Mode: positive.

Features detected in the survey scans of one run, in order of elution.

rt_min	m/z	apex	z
9.40	139.993	2.7e1	-
9.40	169.985	1.3e1	-
9.41	159.967	1.1e1	-
9.42	112.962	1.7e1	-
9.43	115.971	1.8e1	-
9.43	171.996	1.0e1	-
9.45	184.990	1.8e1	-
9.45	258.892	1.4e1	-
9.46	115.968	2.5e1	-
9.47	100.511	2.2e1	-
9.49	114.977	1.1e1	-
9.51	128.955	4.8e1	-
9.52	241.889	1.4e1	-
9.54	130.014	1.5e1	-
9.54	159.969	1.4e1	-
9.55	153.982	1.0e1	-
9.56	111.985	1.7e1	-
9.56	154.994	1.7e1	-
9.56	182.980	1.6e1	-
9.58	158.007	2.7e1	-
9.58	169.986	1.5e1	-
9.60	130.010	1.4e1	-
9.60	117.961	1.0e1	-
9.61	184.987	1.8e1	-
9.61	143.967	1.7e1	-
9.61	111.523	2.1e1	-
9.65	137.991	1.1e1	-
9.66	111.985	2.4e1	-
9.66	112.519	1.3e1	-
9.67	143.962	1.6e1	-
9.67	113.018	1.4e1	-
9.67	139.994	3.0e1	-
9.68	141.967	4.1e1	-
9.68	154.994	1.0e1	-
9.69	184.994	1.6e1	-
9.71	275.202	1.2e1	-
9.72	141.004	1.2e1	-
9.72	112.966	1.0e1	-
9.73	241.890	2.0e1	-
9.73	169.982	1.7e1	-
9.74	111.525	1.2e1	-
9.75	117.940	9.1e0	-
9.77	139.993	2.6e1	-
9.78	183.085	2.3e1	-
9.81	154.991	1.7e1	-
9.82	158.005	1.8e1	-
9.83	159.971	1.6e1	-
9.87	111.989	1.8e1	-
9.91	101.074	1.0e1	-
9.92	141.963	4.4e1	-
9.93	130.013	1.2e1	-
9.95	113.016	1.6e1	-
9.98	139.994	2.8e1	-
10.00	102.016	1.4e1	-
10.00	183.084	2.8e1	-
10.01	171.994	1.3e1	-
10.03	111.989	1.9e1	-
10.04	141.004	1.0e1	-
10.05	115.967	2.3e1	-
10.05	184.987	1.9e1	1
10.05	112.520	1.4e1	-
10.05	112.965	1.2e1	-
10.06	159.973	1.4e1	-
10.06	100.014	1.1e1	-
10.08	182.982	1.8e1	-
10.08	130.013	1.3e1	-
10.09	135.122	1.0e1	-
10.10	241.893	1.8e1	-
10.11	154.998	2.0e1	-
10.11	159.969	1.2e1	-
10.12	346.300	3.1e1	-
10.12	115.970	2.4e1	-
10.12	171.999	1.2e1	-
10.14	143.967	1.8e1	-
10.15	112.962	1.5e1	-
10.16	158.010	1.4e1	-
10.16	110.021	3.7e1	-
10.16	141.001	1.0e1	-
10.17	731.302	1.2e1	-
10.18	497.313	2.3e1	-
10.19	694.411	2.7e1	-
10.19	135.122	2.0e1	-
10.20	141.963	4.4e1	-
10.20	337.240	2.5e1	-
10.20	111.987	2.2e1	-
10.20	368.155	1.2e1	-
10.21	367.157	2.3e1	-
10.21	659.367	2.1e1	-
10.22	695.412	1.3e1	-
10.22	460.280	1.3e1	-
10.23	376.308	1.0e1	-
10.24	367.148	1.9e1	-
10.25	497.324	2.6e1	-
10.25	159.970	9.1e0	-
10.26	337.244	2.8e1	-
10.27	154.997	1.2e1	-
10.27	381.271	2.5e1	-
10.27	730.294	1.8e1	-
10.29	112.961	1.3e1	-
10.29	660.386	9.1e0	-
10.30	141.965	3.9e1	-
10.30	476.285	2.8e1	-
10.30	191.186	1.6e1	-
10.31	154.992	2.0e1	-
10.32	243.888	1.1e1	-
10.34	158.008	1.9e1	-
10.34	101.073	1.0e1	-
10.35	135.121	1.6e1	-
10.35	347.298	1.0e1	-
10.36	519.339	2.9e1	-
10.36	111.985	1.7e1	-
10.37	169.980	1.7e1	-
10.38	143.961	1.4e1	-
10.38	184.988	2.4e1	-
10.40	368.155	1.4e1	-
10.42	381.264	2.3e1	-
10.42	154.995	1.9e1	-
10.43	360.319	1.9e1	-
10.43	569.244	1.0e1	-
10.44	117.962	1.2e1	-
10.44	497.321	4.7e1	-
10.44	368.148	2.4e1	-
10.45	346.309	1.9e1	-
10.45	241.894	1.6e1	-
10.45	660.374	1.5e1	-
10.45	130.013	1.4e1	-
10.45	112.959	1.3e1	-
10.45	391.326	1.3e1	-
10.45	702.355	1.0e1	1
10.46	390.332	3.0e1	-
10.46	262.230	1.3e1	-
10.46	366.646	1.2e1	-
10.47	366.152	2.6e1	-
10.47	705.338	2.5e1	1
10.47	243.214	1.7e1	-
10.47	498.310	1.3e1	-
10.47	336.277	1.1e1	-
10.48	701.343	2.5e1	-
10.49	515.321	4.3e1	-
10.49	140.998	1.1e1	-
10.49	309.213	1.0e1	-
10.50	335.268	3.9e1	-
10.50	368.651	9.1e0	-
10.51	261.227	4.9e1	-
10.51	732.305	2.2e1	-
10.51	111.988	1.5e1	-
10.51	704.846	1.4e1	-
10.52	111.522	2.3e1	-
10.52	143.963	2.0e1	-
10.53	184.988	1.9e1	-
10.54	186.964	4.0e1	-
10.55	368.153	2.1e1	-
10.55	412.214	9.1e0	-
10.56	154.994	1.5e1	-
10.57	477.284	3.7e1	-
10.57	492.275	2.5e1	-
10.58	139.992	3.1e1	-
10.58	700.361	2.5e1	-
10.59	158.008	2.1e1	-
10.59	112.519	1.5e1	-
10.60	130.969	3.0e1	-
10.62	186.967	4.0e1	-
10.64	112.522	1.5e1	-
10.64	113.017	1.0e1	-
10.65	141.967	4.7e1	-
10.65	412.226	1.0e1	-
10.66	117.962	1.2e1	-
10.66	101.075	9.2e0	-
10.67	139.987	2.8e1	-
10.70	368.148	1.7e1	-
10.71	286.132	9.1e0	-
10.71	111.986	1.7e1	-
10.71	243.215	1.1e1	-
10.71	100.015	1.0e1	-
10.72	141.961	2.6e1	-
10.72	159.974	1.3e1	-
10.73	101.070	1.4e1	-
10.74	261.229	3.8e1	-
10.74	141.966	3.4e1	-
10.74	335.263	3.1e1	-
10.74	701.352	2.4e1	-
10.74	705.332	1.8e1	2
10.75	110.020	3.1e1	-
10.75	355.289	1.2e1	-
10.76	659.371	2.1e1	-
10.77	695.417	3.9e1	-
10.77	515.329	2.5e1	-
10.77	497.320	2.3e1	-
10.77	111.521	2.2e1	-
10.77	704.329	1.8e1	-
10.77	182.979	1.8e1	-
10.77	733.298	1.5e1	-
10.77	113.016	1.4e1	-
10.77	223.992	9.1e0	-
10.77	335.267	3.4e1	-
10.77	366.147	2.0e1	-
10.79	477.282	4.8e1	-
10.79	110.023	3.0e1	-
10.79	112.968	1.2e1	-
10.81	367.647	1.0e1	-
